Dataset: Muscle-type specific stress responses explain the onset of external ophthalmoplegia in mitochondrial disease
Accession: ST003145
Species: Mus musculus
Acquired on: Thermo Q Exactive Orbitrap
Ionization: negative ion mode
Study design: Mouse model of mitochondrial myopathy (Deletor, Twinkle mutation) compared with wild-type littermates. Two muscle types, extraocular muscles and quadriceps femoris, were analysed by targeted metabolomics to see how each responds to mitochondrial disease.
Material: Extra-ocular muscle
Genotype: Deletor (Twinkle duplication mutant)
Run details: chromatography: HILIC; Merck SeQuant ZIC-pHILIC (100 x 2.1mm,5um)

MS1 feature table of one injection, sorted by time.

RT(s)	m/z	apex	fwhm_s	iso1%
714	369.022	6.8e5	15	-
714	145.014	5.8e5	12	-
715	60.981	4.4e6	6	-
715	148.965	3.9e5	9	-
716	488.059	4.5e5	12	-
717	322.045	8.2e5	12	-
717	237.125	2.5e5	9	-
718	74.994	3.3e5	21	-
720	194.997	6.6e5	9	-
720	131.035	3.1e5	19	-
721	90.972	3.9e5	65	-
721	128.035	2.0e5	14	-
723	333.059	1.7e6	11	-
723	114.056	2.9e5	14	-
724	115.004	2.0e6	5	-
724	260.026	1.1e6	22	-
724	115.077	3.8e5	60	-
724	102.056	3.4e5	50	-
728	56.996	6.8e5	8	-
729	61.006	4.8e6	6	-
729	519.052	2.6e5	16	-
729	87.045	2.2e5	14	-
730	132.973	9.2e5	11	-
730	445.017	5.3e5	14	-
731	445.053	8.7e5	9	-
731	72.993	4.9e5	11	-
732	285.271	2.8e5	28	-
734	503.162	2.9e6	20	-
734	230.991	8.5e5	11	-
734	275.021	6.0e5	7	-
734	154.996	5.8e5	16	-
735	357.000	2.3e6	12	-
735	116.007	6.8e5	13	-
735	292.923	4.6e5	15	-
735	133.022	3.3e5	9	-
735	60.021	3.3e5	117	-
736	78.959	3.6e6	27	-
736	71.014	2.1e6	13	-
736	176.936	1.5e6	19	-
736	132.975	4.3e5	11	-
737	601.139	7.3e5	14	-
737	98.974	3.5e5	19	-
737	261.027	3.2e5	15	-
738	194.947	4.1e6	18	-
738	60.988	2.3e6	6	-
738	504.165	7.2e5	21	-
738	378.981	6.1e5	11	-
738	289.033	5.2e5	14	-
738	156.013	3.9e5	31	-
740	60.998	2.7e6	8	-
740	314.905	3.9e5	11	-
741	565.049	5.3e5	8	-
741	269.249	3.0e5	22	-
742	207.015	7.9e5	13	-
743	135.030	1.6e6	13	-
743	425.081	5.8e5	12	-
743	535.037	2.3e5	7	-
743	59.985	2.1e5	9	-
744	56.996	2.8e6	9	-
744	216.928	1.7e6	22	-
744	180.952	1.2e6	34	-
745	129.019	3.1e5	9	-
747	118.952	2.9e6	38	-
747	238.910	5.2e5	19	-
748	220.900	4.1e5	27	-
750	84.009	1.3e6	92	-
750	136.962	1.3e6	31	-
750	74.025	3.3e5	8	-
750	277.033	3.0e5	6	-
751	299.015	1.6e6	12	-
751	154.062	1.0e6	15	-
753	359.120	4.1e5	7	-
753	180.522	3.7e5	14	-
753	85.030	2.8e5	20	-
754	201.038	2.1e6	12	-
754	263.038	2.1e6	11	-
754	60.998	1.4e6	12	-
754	285.020	7.9e5	9	-
754	384.033	6.5e5	9	-
754	260.892	6.2e5	14	-
755	362.051	2.5e6	9	-
755	245.028	1.2e6	12	-
755	320.997	6.3e5	15	-
755	219.049	5.8e5	11	-
755	269.248	2.2e5	9	-
756	144.975	2.9e6	15	-
756	378.982	7.1e5	12	-
757	665.216	8.6e5	20	35
757	357.000	8.3e5	7	-
758	325.066	2.0e6	11	-
758	281.004	1.9e6	12	-
758	285.073	1.1e6	9	-
758	212.955	1.0e6	11	-
758	130.033	8.1e5	12	-
758	241.030	6.3e5	14	-
758	400.964	3.9e5	9	-
758	687.199	2.6e5	13	-
758	199.001	2.4e5	8	-
760	122.968	5.3e6	11	-
760	151.038	2.6e6	11	13
